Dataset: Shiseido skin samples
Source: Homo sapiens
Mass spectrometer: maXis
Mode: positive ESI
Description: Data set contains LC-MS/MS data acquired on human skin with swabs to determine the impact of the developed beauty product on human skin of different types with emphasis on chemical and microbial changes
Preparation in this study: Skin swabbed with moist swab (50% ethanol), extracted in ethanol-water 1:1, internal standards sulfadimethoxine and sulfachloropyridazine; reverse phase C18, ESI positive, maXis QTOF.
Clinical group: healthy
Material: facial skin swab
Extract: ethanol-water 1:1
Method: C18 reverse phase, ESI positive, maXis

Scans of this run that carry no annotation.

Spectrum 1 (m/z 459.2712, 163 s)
    89.0574 18
    113.0575 17
    131.0712 14
    133.0846 100
    173.0730 14
    177.1070 76
    181.0838 12
    203.0713 15
    213.0578 20
    221.1373 18
    223.1559 13
    239.1526 18
    265.1631 11
    283.1740 18
    310.2422 12
    312.1247 14
    359.9884 13
    378.8114 12
    387.2095 13
    400.9017 16
    414.8748 13
    426.8728 15

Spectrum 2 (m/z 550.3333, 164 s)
    133.0835 19
    171.0998 9
    175.1005 6
    177.1106 5
    190.1155 5
    219.1094 8
    239.1477 11
    239.1924 6
    251.1481 6
    311.9998 6
    314.8551 6
    352.8675 6
    376.9495 6
    383.1971 6
    415.3568 8
    464.0999 5
    494.3816 5
    526.9794 8
    533.3174 100
    533.3759 13
    534.3356 35
    547.3579 6

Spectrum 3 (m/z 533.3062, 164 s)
    89.0585 33
    133.0851 96
    139.0424 29
    145.0762 34
    195.1195 46
    221.1490 47
    223.1228 34
    239.1431 46
    255.9666 51
    283.1710 100
    295.1782 29
    340.9764 43
    342.9427 32
    349.9514 33
    395.9749 31
    416.1185 39
    445.2523 31
    448.8607 40
    473.1997 29
    489.2875 64
    498.4945 34
    511.2716 45

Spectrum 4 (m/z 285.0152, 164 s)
    92.0493 8
    108.0438 31
    109.0454 5
    125.9969 4
    130.0155 7
    133.0854 4
    136.0971 4
    156.0111 100
    156.0740 6
    157.0093 6
    158.0029 10
    166.0002 5
    167.0653 13
    178.1193 5
    179.0165 4
    182.9323 6
    189.0754 13
    196.0876 4
    211.0857 7
    227.1005 5
    253.9740 4
    264.1219 5

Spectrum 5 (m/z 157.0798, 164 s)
    97.9905 3
    102.9699 5
    134.0786 1
    142.9836 3
    157.0829 100

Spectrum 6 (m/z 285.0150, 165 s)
    92.0557 7
    108.0481 9
    156.0103 100
    156.0331 6
    157.0218 4
    158.0058 5
    196.0802 5
    196.9371 5
    220.9477 6
    227.1582 3
    233.1037 7
    243.0644 5
    251.0796 4
    261.9312 5
    264.1175 9
    264.9973 5
    266.0813 5
    283.1747 4

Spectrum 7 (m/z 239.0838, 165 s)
    133.0883 14
    220.0582 16
    221.0258 24
    223.1183 37
    230.9261 20
    239.0878 100

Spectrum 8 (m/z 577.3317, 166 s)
    87.0422 9
    89.0586 20
    133.0848 100
    143.0696 6
    145.0836 17
    177.1105 58
    187.0950 6
    189.1117 19
    195.1222 6
    215.1258 7
    221.1369 18
    233.1384 10
    239.1448 38
    283.1738 14
    295.1723 11
    339.1982 8
    383.2413 8
    428.2597 6
    471.2720 11
    515.3131 12
    533.3167 8
    534.3245 10

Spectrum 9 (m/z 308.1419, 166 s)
    89.0569 27
    133.0896 21
    167.0628 17
    175.0292 16
    183.0767 16
    189.0401 19
    198.0824 25
    200.1552 23
    207.0508 25
    215.8895 17
    220.0957 24
    233.0696 39
    242.1068 28
    245.0777 20
    255.1185 21
    263.0804 63
    264.0851 15
    264.1288 17
    274.1360 19
    279.0973 18
    286.1377 100
    290.8875 18

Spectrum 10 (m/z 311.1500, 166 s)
    101.0599 7
    120.0811 17
    133.0842 13
    167.0617 12
    176.0311 11
    181.0464 12
    203.0169 9
    204.0692 8
    213.0867 8
    225.0841 7
    233.0678 7
    242.9426 10
    263.1138 8
    267.0603 6
    287.1337 10
    290.0999 11
    290.7204 9
    292.8949 9
    299.0933 19
    299.9148 9
    309.1546 13
    311.1536 100

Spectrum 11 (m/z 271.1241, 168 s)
    145.0102 5
    145.0464 5
    161.0641 11
    174.0676 7
    187.0277 4
    189.0404 16
    196.0947 8
    205.0877 13
    207.0539 19
    209.0583 5
    218.0995 9
    227.1067 21
    228.1078 7
    233.0683 30
    234.0724 5
    234.9431 7
    249.1158 100
    250.1289 13
    251.0807 43
    253.1410 4
    263.1113 6
    263.1407 8

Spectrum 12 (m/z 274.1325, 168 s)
    125.1021 47
    139.0326 20
    156.1416 19
    181.0510 20
    219.0756 15
    245.0646 17
    253.0212 27
    255.2317 22
    257.0145 22
    263.1043 19
    274.1360 100

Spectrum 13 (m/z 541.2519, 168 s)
    181.0478 50
    189.0834 7
    199.0544 11
    228.1345 6
    323.9263 8
    364.0745 8
    383.1395 6
    427.8257 6
    431.0647 8
    449.3928 8
    464.9915 7
    474.8240 9
    481.2651 8
    484.2782 10
    506.2546 8
    507.4835 8
    519.0113 7
    526.9860 8
    528.0009 7
    528.9893 6
    539.2657 100
    539.3432 9

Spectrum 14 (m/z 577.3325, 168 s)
    89.0626 48
    101.0604 39
    133.0845 100
    134.0889 41
    189.1129 39
    190.1129 44
    214.9826 57
    219.1049 38
    221.1389 37
    229.9497 36
    284.1733 39
    319.9237 44
    339.2003 58
    343.0965 45
    344.0966 49
    374.0781 45
    381.9880 40
    446.8533 50
    506.9683 39
    550.5407 40
    560.2331 48
    561.3448 39

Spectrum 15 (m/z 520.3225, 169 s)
    89.0603 18
    133.0860 31
    177.1225 11
    210.0131 9
    210.0773 9
    309.1877 8
    326.1066 10
    328.9639 9
    366.3527 9
    408.8259 8
    417.6539 9
    427.3134 11
    434.8386 8
    435.1666 9
    449.8242 8
    493.2421 11
    498.5090 17
    503.3059 100
    504.3192 14
    504.3488 9
    508.5291 9
    518.2605 10

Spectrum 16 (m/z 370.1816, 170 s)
    94.0652 58
    213.1488 75
    215.0572 62
    232.8499 82
    235.0550 73
    236.8605 88
    239.1111 100
    295.1820 38
    308.9004 72
    310.8661 90
    313.2098 46
    324.1757 69
    325.0883 77
    330.0934 63
    334.0564 72
    337.1943 80
    338.8462 70
    351.2316 27
    353.2159 97
    363.1896 76
    367.1781 81
    368.1715 54

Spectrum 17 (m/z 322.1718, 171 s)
    89.0592 100
    90.0630 28
    99.0431 29
    133.0833 59
    145.0860 18
    150.0838 29
    175.0917 19
    202.1036 26
    217.1135 16
    245.1309 18
    261.1243 42
    267.9973 22
    270.0797 18
    273.1320 23
    278.1529 31
    289.0944 21
    303.0646 28
    305.1502 24
    311.6885 20
    318.1615 18
    320.1703 26
    322.1747 44

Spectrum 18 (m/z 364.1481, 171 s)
    127.0345 8
    143.1018 11
    151.0379 9
    151.0964 8
    167.0748 7
    189.0421 17
    233.0689 17
    235.0652 6
    261.9163 10
    263.0722 7
    282.0570 7
    283.0481 6
    283.8347 7
    307.2538 8
    314.0990 10
    320.1432 7
    320.8434 7
    328.9964 7
    341.1521 100
    341.6566 28
    347.3156 7
    349.2501 10

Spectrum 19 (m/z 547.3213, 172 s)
    89.0591 27
    131.0691 9
    133.0852 100
    134.0887 7
    175.0927 8
    177.1115 65
    178.1164 4
    193.1058 3
    221.1361 21
    239.1546 6
    265.1627 15
    283.1725 8
    309.1959 8
    327.2035 9
    371.2253 14
    398.2577 4
    415.2698 5
    441.2620 4
    459.2849 5
    503.3092 11
    504.3114 5
    545.1890 5

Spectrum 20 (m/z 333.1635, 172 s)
    144.0409 44
    149.0576 77
    165.0668 67
    167.0729 33
    207.0504 40
    223.0762 60
    233.1835 63
    235.0889 84
    243.1311 54
    263.1613 56
    271.1375 69
    278.9351 100
    296.9151 87
    303.1852 44
    305.7538 34
    311.1013 84
    314.0856 82
    314.9163 56
    316.8745 52
    331.1573 49
    331.2023 87
    331.6578 68

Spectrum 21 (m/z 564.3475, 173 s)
    89.0601 12
    117.0921 2
    131.0686 3
    133.0854 41
    175.0953 4
    177.1099 18
    221.1451 6
    222.1378 5
    272.0635 3
    291.0395 5
    353.2166 3
    354.2156 5
    373.7804 2
    415.2553 4
    460.2950 3
    464.5609 2
    498.3802 3
    500.5759 3
    503.3027 3
    547.3323 100
    548.3378 23
    549.3334 5

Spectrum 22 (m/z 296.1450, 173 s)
    112.9936 11
    123.1111 2
    139.0360 4
    177.1183 8
    202.0679 2
    202.1009 9
    202.2406 3
    209.0651 7
    228.2170 3
    229.0371 11
    239.2311 1
    240.8486 2
    245.0581 4
    247.0141 6
    249.1109 10
    252.9616 13
    266.9587 6
    277.1143 9
    294.1478 8
    294.2148 12
    296.1472 100

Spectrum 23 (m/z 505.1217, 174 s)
    157.0955 90
    201.0130 70
    209.1438 66
    211.0660 66
    233.1041 70
    271.0892 88
    272.1555 61
    308.9047 71
    311.0934 65
    321.9214 82
    326.8696 77
    329.1031 69
    335.8654 71
    350.8687 65
    366.8340 72
    368.8813 100
    395.4837 71
    408.9836 65
    470.8003 65
    498.5051 86
    498.9888 97
    503.2775 72

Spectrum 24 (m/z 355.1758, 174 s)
    89.0622 15
    133.0860 19
    142.0313 16
    194.0969 14
    210.0602 13
    211.1001 18
    216.1073 19
    217.2416 12
    232.1197 16
    234.8619 13
    237.0631 24
    287.1575 16
    290.8893 21
    292.1632 15
    301.0879 17
    305.1539 22
    317.1645 14
    330.6653 26
    335.8602 12
    348.4170 17
    352.6793 55
    353.1756 100

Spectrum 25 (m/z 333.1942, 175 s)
    89.0596 100
    99.0489 14
    133.0835 63
    134.0752 13
    145.0863 20
    151.0926 15
    152.0981 15
    171.1042 18
    177.1091 40
    178.1127 17
    189.1128 19
    195.1271 17
    223.1302 13
    230.0709 15
    233.1465 20
    239.1516 25
    258.1575 13
    283.1720 28
    308.9554 15
    311.1837 13
    327.1950 49
    327.9087 13

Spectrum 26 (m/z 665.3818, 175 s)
    89.0611 30
    118.0953 20
    133.0856 100
    145.0843 22
    161.0653 33
    163.0380 20
    177.1077 48
    196.1265 19
    212.1738 21
    222.1453 19
    233.1346 21
    239.1443 28
    283.1766 35
    295.1793 23
    328.2002 19
    329.7972 21
    371.2101 18
    380.6517 20
    453.2841 24
    454.0839 23
    577.3441 22
    622.3864 19

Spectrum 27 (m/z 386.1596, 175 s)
    173.0780 8
    189.0425 17
    228.8877 12
    233.0717 15
    241.0334 8
    251.0832 8
    251.1105 8
    263.0770 14
    278.0892 12
    300.8801 11
    305.3405 9
    307.1089 9
    319.1267 10
    334.9442 8
    353.1776 9
    354.6811 10
    363.1663 100
    363.6688 84
    364.6737 8
    365.8525 9
    370.9001 8
    371.2375 11

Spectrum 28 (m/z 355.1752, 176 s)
    89.0602 30
    133.0842 39
    145.0862 20
    147.0650 24
    225.0501 25
    234.0720 38
    237.0627 22
    260.1415 37
    281.0824 28
    300.1640 44
    307.1490 32
    308.1121 26
    308.9164 20
    334.1292 28
    339.1350 66
    345.1782 38
    345.8871 23
    347.8872 37
    349.1894 30
    353.1711 100
    353.2730 23
    353.6716 69

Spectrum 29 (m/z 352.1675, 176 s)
    89.0587 9
    133.0842 10
    134.1077 6
    157.1347 6
    189.0465 6
    189.0794 7
    207.0552 6
    216.1185 8
    217.1256 6
    239.1525 7
    255.1227 9
    264.1235 9
    265.1209 6
    277.1267 8
    285.8456 7
    287.0983 7
    288.8669 6
    301.8964 6
    327.1711 7
    333.2050 10
    344.1940 17
    352.1724 100

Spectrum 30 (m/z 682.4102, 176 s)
    89.0617 21
    133.0846 17
    177.1057 28
    185.1437 16
    221.1292 14
    243.8681 23
    265.1790 27
    315.8473 14
    411.2028 15
    420.7794 17
    490.2911 16
    501.4235 16
    565.8643 19
    586.9871 15
    613.3292 25
    613.4665 17
    635.3230 27
    665.3966 100
    666.3989 18
    667.4062 21
    668.6143 16
    680.1834 14

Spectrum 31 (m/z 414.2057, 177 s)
    115.0704 48
    157.0848 56
    173.0809 58
    178.1161 84
    193.0603 66
    251.1082 68
    252.8611 53
    261.8773 72
    269.1539 48
    332.8505 42
    337.1051 47
    342.8502 60
    347.1457 60
    366.8735 100
    369.0971 53
    370.8748 97
    389.8842 44
    403.2272 72
    404.2211 54
    405.2241 56
    411.7062 52
    412.2041 50

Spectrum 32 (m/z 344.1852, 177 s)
    93.0669 35
    152.9802 27
    163.0766 45
    177.0912 44
    181.0437 100
    190.1103 38
    191.0605 21
    196.0845 41
    202.1075 25
    207.0770 37
    222.8162 38
    226.9944 27
    227.0307 29
    230.9224 35
    261.1229 31
    305.1512 20
    307.1125 19
    315.1493 46
    317.1736 36
    320.1568 24
    327.1838 36
    327.2024 31

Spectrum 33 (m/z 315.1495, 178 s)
    89.0594 93
    133.0805 78
    144.0790 50
    152.0559 33
    168.1109 29
    177.1101 94
    188.1018 33
    193.0701 26
    210.1196 50
    233.0711 42
    236.0975 30
    239.1437 33
    248.9447 36
    249.1183 33
    251.0778 53
    271.1302 32
    278.8269 28
    279.1518 27
    284.1414 30
    293.1433 100
    295.9185 63
    307.6721 25

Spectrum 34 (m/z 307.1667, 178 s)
    89.0611 98
    89.1256 22
    112.0508 38
    133.0842 50
    147.9272 13
    157.0898 42
    177.1082 100
    188.0145 52
    191.0650 46
    207.0448 7
    266.9484 39
    267.1853 51
    283.1828 26
    297.1077 19
    302.1792 53
    305.0872 58
    305.1629 93

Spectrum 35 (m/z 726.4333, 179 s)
    89.0580 28
    130.0942 17
    133.0832 100
    163.1008 17
    177.1098 47
    197.0776 18
    234.1389 16
    239.1484 15
    277.1595 20
    411.1346 20
    509.0512 16
    516.7906 15
    567.1537 17
    576.9377 15
    583.4493 15
    615.6266 15
    631.4462 15
    636.2477 29
    645.7330 15
    709.4277 86
    710.4168 82
    719.0308 18

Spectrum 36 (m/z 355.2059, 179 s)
    89.0604 17
    101.0578 16
    110.0687 16
    133.0833 100
    145.0862 33
    177.1101 41
    189.1312 18
    221.0884 15
    239.1457 27
    243.8730 23
    251.1523 22
    270.0920 16
    295.1718 23
    308.0788 23
    309.9818 15
    310.3810 18
    313.2210 15
    320.8990 15
    327.1957 20
    338.9076 16
    339.1937 19
    352.9229 22

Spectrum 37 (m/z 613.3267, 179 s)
    139.0365 54
    216.0008 51
    277.0988 47
    283.0593 100
    291.0953 72
    317.0775 96
    369.1017 49
    374.6895 98
    375.8609 73
    397.2334 89
    418.3390 44
    421.3308 53
    431.7402 42
    435.1587 56
    508.8152 69
    509.3109 95
    540.0014 84
    544.8215 63
    547.3066 51
    564.1984 71
    596.3320 43
    611.3944 83

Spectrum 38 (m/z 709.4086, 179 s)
    123.0399 69
    127.0752 76
    145.0876 57
    157.0839 76
    177.1154 70
    216.9281 100
    240.1488 58
    296.1743 79
    298.8821 96
    309.1138 62
    349.1857 64
    392.7417 58
    417.0895 84
    447.4034 76
    453.0774 58
    476.5724 75
    504.9551 85
    521.1495 62
    526.2676 72
    568.2636 95
    592.7236 66
    608.5626 84

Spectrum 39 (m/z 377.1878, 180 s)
    89.0602 84
    119.0882 70
    136.0976 65
    157.0817 49
    166.0867 53
    218.1091 50
    219.0767 58
    235.0834 54
    243.1016 51
    260.1232 56
    295.0670 51
    314.1737 71
    314.8776 60
    326.1649 53
    328.9034 79
    334.9604 59
    355.0075 63
    361.1715 75
    366.1996 62
    366.7050 58
    374.6816 100
    375.2338 81

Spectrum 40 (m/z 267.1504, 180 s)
    194.9094 100
    224.9872 67
    227.0335 60
    230.8717 43
    233.0688 42
    237.1044 68
    241.8487 17
    248.9334 22
    249.1076 86
    249.9304 57
    250.9335 84
    250.9945 80

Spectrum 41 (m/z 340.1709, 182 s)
    90.0648 63
    131.0696 58
    133.0857 96
    158.0849 56
    165.0529 56
    225.0754 72
    227.0544 61
    231.0761 84
    232.0812 87
    241.0811 67
    267.0807 51
    278.0970 53
    288.0953 60
    297.1056 53
    315.6601 73
    316.1639 53
    330.1927 56
    330.6649 53
    330.8888 55
    332.9939 68
    337.6618 68
    338.1699 100

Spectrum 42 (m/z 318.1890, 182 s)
    89.0589 100
    102.0658 13
    124.0812 10
    133.0832 39
    134.1344 12
    167.0701 11
    177.1081 34
    181.0504 10
    187.0558 11
    201.0643 9
    207.0714 15
    209.0127 11
    215.0195 10
    231.0753 20
    231.1326 11
    231.8876 9
    240.0834 42
    267.0850 14
    288.0988 10
    297.1001 42
    315.0870 14
    315.1183 11

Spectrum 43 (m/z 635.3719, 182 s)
    89.0596 30
    103.0417 18
    131.0684 27
    133.0852 100
    139.0424 21
    177.1083 27
    177.1660 18
    213.0725 13
    249.2020 15
    327.1984 19
    343.0608 17
    371.2266 21
    372.2338 16
    391.1067 18
    463.5259 14
    489.0235 17
    503.2980 13
    511.2661 16
    577.2196 23
    591.3527 14
    598.5112 14
    623.0486 22

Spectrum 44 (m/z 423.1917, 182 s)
    101.0622 4
    133.0606 7
    152.0812 4
    154.0713 6
    167.0694 100
    168.0762 5
    173.0976 4
    179.0737 7
    181.0849 12
    193.0840 13
    201.0883 7
    211.0704 4
    223.0997 5
    233.1132 7
    251.1249 8
    291.1033 6
    297.1283 4
    350.8268 4
    355.1542 13
    387.1759 11
    388.1897 11
    405.1932 21

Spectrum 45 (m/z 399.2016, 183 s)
    107.0658 5
    123.0395 5
    133.0850 7
    134.0920 6
    189.0421 5
    217.1506 6
    277.0953 6
    278.1428 5
    282.0446 6
    292.8987 5
    293.1707 5
    299.9019 5
    301.8931 5
    305.0478 5
    306.9027 7
    336.1770 5
    374.7123 8
    382.2734 5
    388.2111 6
    388.7813 6
    396.7120 5
    399.2074 100

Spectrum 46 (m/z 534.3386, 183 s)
    103.0744 15
    133.0832 25
    133.1120 7
    147.1027 22
    172.9711 7
    191.1221 14
    235.1493 8
    283.1694 9
    295.0403 9
    295.0943 11
    300.0577 9
    309.1916 18
    362.8381 9
    367.2375 7
    385.2336 7
    418.1940 13
    459.9742 12
    460.2001 7
    473.2905 6
    507.4146 6
    517.3215 100
    518.3184 35

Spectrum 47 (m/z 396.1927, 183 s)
    87.0558 14
    89.0618 10
    133.0839 15
    167.0690 12
    175.0890 15
    177.1115 15
    178.1128 12
    189.0403 10
    208.1955 14
    225.0651 14
    239.1452 19
    241.1220 10
    261.1401 11
    306.1493 14
    307.1431 13
    317.1489 10
    318.3439 12
    349.1805 11
    370.6500 13
    385.7366 13
    392.4243 12
    396.1980 100

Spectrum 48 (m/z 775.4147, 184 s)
    157.0844 48
    343.0946 83
    361.0602 65
    387.9928 29
    389.8170 67
    435.8176 65
    449.1992 84
    455.0202 53
    464.7646 52
    483.0614 68
    539.2925 48
    544.0129 90
    581.0011 36
    605.1105 60
    642.7152 61
    731.1630 33
    754.4464 46
    766.4313 100
    771.4583 37
    772.4751 43
    773.3186 34
    773.3935 61

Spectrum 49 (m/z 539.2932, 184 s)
    147.0269 64
    189.1033 64
    254.9654 47
    319.1606 40
    339.0224 53
    348.1604 70
    357.1645 54
    377.1730 43
    392.1213 43
    393.1978 52
    404.1629 64
    447.0904 47
    456.8030 52
    491.0334 52
    507.4884 100
    517.9918 58
    526.9864 97
    527.4833 93
    528.4863 82
    536.0558 40
    536.1498 49
    537.2736 83

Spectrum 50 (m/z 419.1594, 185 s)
    89.0572 18
    133.0740 13
    159.0790 21
    167.0703 38
    205.0798 28
    217.0858 37
    247.0910 41
    263.1014 15
    310.0852 14
    315.0875 27
    323.1264 16
    330.1082 84
    337.1051 16
    339.1200 19
    343.1170 25
    351.1153 14
    353.1196 16
    368.1198 13
    383.1487 100
    384.1504 20
    401.1576 59
    402.1582 22

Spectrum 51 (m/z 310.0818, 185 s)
    81.0323 46
    87.0454 38
    97.0280 100
    112.9877 42
    133.0682 53
    161.0175 40
    167.0777 92
    193.0535 48
    203.0756 47
    205.0910 68
    217.2196 49
    219.0968 44
    235.1029 45
    235.1186 41
    248.0551 58
    249.0961 37
    268.0179 44
    287.0394 47
    293.1489 40
    293.9250 45
    307.0462 42
    308.1546 56

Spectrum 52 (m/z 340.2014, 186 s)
    89.0576 33
    133.0659 16
    133.0854 100
    155.0976 12
    159.0993 16
    175.0944 20
    177.1079 29
    178.1132 14
    230.9332 10
    245.0664 15
    264.0847 14
    279.1639 13
    283.1699 30
    297.1231 12
    314.9734 17
    316.0564 19
    320.9025 16
    329.4093 16
    331.2185 11
    336.9559 20
    338.2216 10
    338.3157 11

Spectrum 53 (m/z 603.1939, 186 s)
    229.9160 47
    247.0899 49
    267.0517 76
    277.0161 81
    291.8359 64
    309.1113 49
    311.1643 58
    323.1462 58
    334.0970 56
    394.4250 88
    415.1642 75
    415.2479 57
    416.1287 61
    440.1492 50
    441.2291 64
    475.6672 61
    481.2473 56
    484.0647 61
    556.0010 44
    559.6964 55
    572.8307 43
    600.2908 100

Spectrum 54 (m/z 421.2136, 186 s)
    89.0584 39
    167.0711 66
    177.1164 51
    178.1175 86
    181.0853 37
    187.0718 45
    245.0668 69
    266.1082 43
    279.1028 37
    283.1107 37
    306.1067 37
    320.8835 41
    330.1065 63
    352.6659 44
    383.0057 37
    383.1663 43
    404.8602 41
    410.7390 74
    411.2211 68
    418.7142 100
    419.2269 66
    419.7116 75

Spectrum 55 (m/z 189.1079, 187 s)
    84.9564 40
    97.1017 66
    107.0854 43
    125.1008 80
    153.0793 30
    161.0626 51
    167.0599 41
    170.9593 100
    171.0974 83

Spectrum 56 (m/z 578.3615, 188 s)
    89.0578 6
    103.0751 21
    133.0858 29
    139.0707 7
    147.1011 19
    177.1052 16
    191.1248 9
    235.1490 6
    327.1960 5
    329.9058 8
    385.0895 5
    419.0823 5
    445.1792 10
    446.2069 5
    481.1029 9
    483.1440 5
    527.1176 7
    534.7457 5
    559.0801 9
    561.3480 100
    562.3391 6
    563.3495 5

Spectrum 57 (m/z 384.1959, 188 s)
    89.0597 39
    133.0846 46
    144.0717 17
    166.0878 20
    177.1116 54
    188.1023 50
    196.0892 17
    210.1168 44
    218.0992 22
    227.1060 18
    232.1283 19
    243.1399 18
    284.1769 17
    327.2064 16
    331.1782 24
    370.3921 24
    373.2129 54
    373.7141 36
    374.1865 15
    381.6984 100
    382.1997 98
    382.6895 24

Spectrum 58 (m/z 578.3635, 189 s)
    103.0755 52
    136.0012 25
    177.1103 24
    207.0294 26
    221.1373 21
    277.0761 21
    292.1006 20
    337.3353 24
    346.0944 25
    352.8511 19
    367.3628 19
    389.0015 21
    397.2349 20
    410.8413 22
    412.8256 24
    456.8460 21
    464.8664 23
    529.2775 20
    552.2774 19
    561.3448 100
    561.5026 20
    562.3440 31

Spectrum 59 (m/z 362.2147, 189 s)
    89.0588 51
    90.0651 5
    90.9749 4
    107.0695 4
    117.0888 7
    131.0745 5
    133.0856 100
    134.0886 9
    155.0557 4
    155.1016 4
    155.1239 5
    155.1638 7
    177.1116 33
    181.0524 5
    195.1243 6
    219.1210 7
    221.1366 16
    221.1948 6
    239.1395 7
    265.1639 9
    327.2040 5
    350.8607 5

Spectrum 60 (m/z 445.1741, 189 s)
    195.1019 5
    205.0367 4
    253.9150 9
    261.1283 5
    270.0574 5
    288.1832 4
    304.1467 5
    329.8599 5
    333.0486 4
    333.8494 5
    337.1099 5
    347.0128 9
    357.0436 6
    360.8458 6
    367.6735 7
    369.8871 5
    378.8202 4
    384.9130 4
    385.8692 9
    400.1670 7
    433.8351 9
    443.2368 100

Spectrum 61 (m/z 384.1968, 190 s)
    89.0593 2
    133.0839 7
    134.0852 3
    144.0772 2
    145.0815 2
    167.0737 2
    173.0753 2
    177.1122 4
    197.1025 2
    221.1372 3
    241.1358 2
    260.1236 2
    265.9545 2
    269.9237 2
    347.0182 2
    353.3959 2
    369.2023 2
    374.2191 4
    381.6975 7
    382.1952 3
    382.6851 2
    384.2023 100

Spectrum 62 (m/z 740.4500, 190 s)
    177.1135 47
    309.1907 62
    315.1269 36
    339.0584 81
    380.9232 83
    418.8470 47
    462.9981 48
    467.8350 69
    480.7715 40
    483.8798 85
    488.5792 100
    499.6927 45
    529.1148 56
    535.1985 40
    571.2885 50
    591.3247 79
    603.2010 49
    604.7316 48
    607.7374 41
    678.7018 38
    679.4119 60
    724.4551 55

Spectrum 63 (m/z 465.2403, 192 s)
    89.0586 5
    112.0842 4
    133.0855 6
    189.0383 4
    223.1143 4
    279.0987 3
    286.1653 4
    295.1729 4
    361.0072 4
    369.3769 5
    389.2791 5
    393.2055 4
    426.1487 4
    440.1797 4
    441.8175 4
    454.2588 6
    454.7565 5
    455.2606 5
    462.2349 6
    462.7373 5
    463.2382 6
    465.2461 100
